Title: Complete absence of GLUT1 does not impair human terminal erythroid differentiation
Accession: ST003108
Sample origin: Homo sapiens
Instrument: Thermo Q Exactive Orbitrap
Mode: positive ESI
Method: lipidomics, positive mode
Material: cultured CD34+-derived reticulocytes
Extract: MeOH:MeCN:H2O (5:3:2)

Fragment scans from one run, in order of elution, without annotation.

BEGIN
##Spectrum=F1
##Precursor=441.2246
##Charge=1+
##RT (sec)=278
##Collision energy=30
peak_mz      Intensity
50.921       28
76.020       25
299.896      35
441.222      100
END

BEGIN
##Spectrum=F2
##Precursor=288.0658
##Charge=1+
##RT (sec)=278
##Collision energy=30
peak_mz      Intensity
187.977      17
201.825      14
203.993      36
205.988      100
246.019      15
END

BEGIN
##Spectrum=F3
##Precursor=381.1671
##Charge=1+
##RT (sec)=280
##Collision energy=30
peak_mz      Intensity
58.955       33
59.061       50
59.886       53
92.102       69
168.911      45
290.698      46
381.166      100
END

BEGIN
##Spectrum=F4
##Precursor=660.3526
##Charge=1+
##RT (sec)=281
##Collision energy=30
peak_mz      Intensity
75.044       22
75.049       23
135.080      100
191.106      35
205.901      25
516.479      25
END

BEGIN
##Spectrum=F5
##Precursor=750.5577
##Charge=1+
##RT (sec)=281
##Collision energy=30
peak_mz      Intensity
68.898       17
88.113       100
91.091       20
92.105       30
330.245      21
343.760      24
535.220      21
END

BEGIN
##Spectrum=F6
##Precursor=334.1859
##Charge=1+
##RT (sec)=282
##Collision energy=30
peak_mz      Intensity
50.729       41
92.101       100
92.106       90
101.060      64
103.291      42
106.212      42
END

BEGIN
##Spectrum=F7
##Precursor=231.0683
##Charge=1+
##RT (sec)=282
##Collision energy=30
peak_mz      Intensity
62.943       48
80.039       44
92.101       76
92.106       54
107.951      47
109.892      42
111.044      100
113.996      46
141.081      43
146.974      69
171.064      63
206.990      50
END

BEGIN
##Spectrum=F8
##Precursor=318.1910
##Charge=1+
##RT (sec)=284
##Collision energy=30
peak_mz      Intensity
52.910       80
72.059       86
75.941       100
144.913      90
END

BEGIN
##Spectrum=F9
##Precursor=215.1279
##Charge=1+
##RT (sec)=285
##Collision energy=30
peak_mz      Intensity
83.086       59
84.999       54
92.104       100
98.985       80
132.928      73
215.126      80
END

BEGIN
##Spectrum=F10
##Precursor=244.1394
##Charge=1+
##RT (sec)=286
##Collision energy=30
peak_mz      Intensity
92.103       18
101.009      26
101.950      22
119.019      100
124.025      9
137.030      29
142.035      53
143.056      9
160.045      12
160.987      9
161.066      93
179.076      46
END

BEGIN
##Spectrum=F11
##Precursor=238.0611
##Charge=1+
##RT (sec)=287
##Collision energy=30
peak_mz      Intensity
52.980       4
76.928       8
92.103       10
117.955      7
135.956      49
136.926      12
153.967      100
154.936      24
172.946      5
177.981      8
195.991      9
196.015      7
202.085      12
203.070      4
238.061      24
END

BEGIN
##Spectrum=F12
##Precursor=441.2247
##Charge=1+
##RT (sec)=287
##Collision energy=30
peak_mz      Intensity
59.061       38
90.072       28
92.103       23
160.887      27
196.814      32
235.049      28
236.834      26
273.051      24
378.351      27
441.223      100
END

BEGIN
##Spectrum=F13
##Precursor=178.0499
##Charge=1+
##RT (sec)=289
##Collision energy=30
peak_mz      Intensity
135.957      47
153.967      100
154.179      30
154.936      47
END

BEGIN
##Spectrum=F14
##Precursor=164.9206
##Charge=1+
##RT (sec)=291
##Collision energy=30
peak_mz      Intensity
50.494       10
77.729       10
90.412       12
97.488       11
103.560      10
104.733      10
164.920      100
END

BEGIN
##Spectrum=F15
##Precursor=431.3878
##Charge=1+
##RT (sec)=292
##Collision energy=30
peak_mz      Intensity
59.061       67
66.907       17
87.082       20
91.110       21
92.101       31
92.106       25
131.030      32
166.914      28
232.936      23
395.411      100
END

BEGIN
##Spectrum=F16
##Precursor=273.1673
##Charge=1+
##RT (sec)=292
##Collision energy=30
peak_mz      Intensity
71.103       11
92.101       14
182.810      13
269.875      12
273.166      100
END

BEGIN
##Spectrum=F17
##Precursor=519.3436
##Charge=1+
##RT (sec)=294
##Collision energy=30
peak_mz      Intensity
59.061       100
94.034       15
235.217      22
244.107      18
264.830      20
363.176      18
END

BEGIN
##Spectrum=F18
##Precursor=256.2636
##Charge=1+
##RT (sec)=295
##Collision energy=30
peak_mz      Intensity
92.102       17
101.890      17
116.020      16
140.143      32
196.996      17
256.262      100
END

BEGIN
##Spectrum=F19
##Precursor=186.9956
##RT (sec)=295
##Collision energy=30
peak_mz      Intensity
60.988       8
104.993      100
167.990      10
END

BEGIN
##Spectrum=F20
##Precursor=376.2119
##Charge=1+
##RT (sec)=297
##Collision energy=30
peak_mz      Intensity
74.926       8
96.931       9
135.080      100
173.096      16
191.106      51
195.081      11
209.117      92
376.210      70
END

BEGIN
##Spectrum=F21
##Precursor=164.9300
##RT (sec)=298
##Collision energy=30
peak_mz      Intensity
54.969       14
55.931       14
62.983       23
110.945      14
119.019      38
123.998      17
142.035      41
164.931      100
END

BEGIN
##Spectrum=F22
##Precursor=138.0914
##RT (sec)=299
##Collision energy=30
peak_mz      Intensity
86.915       3
138.091      100
END
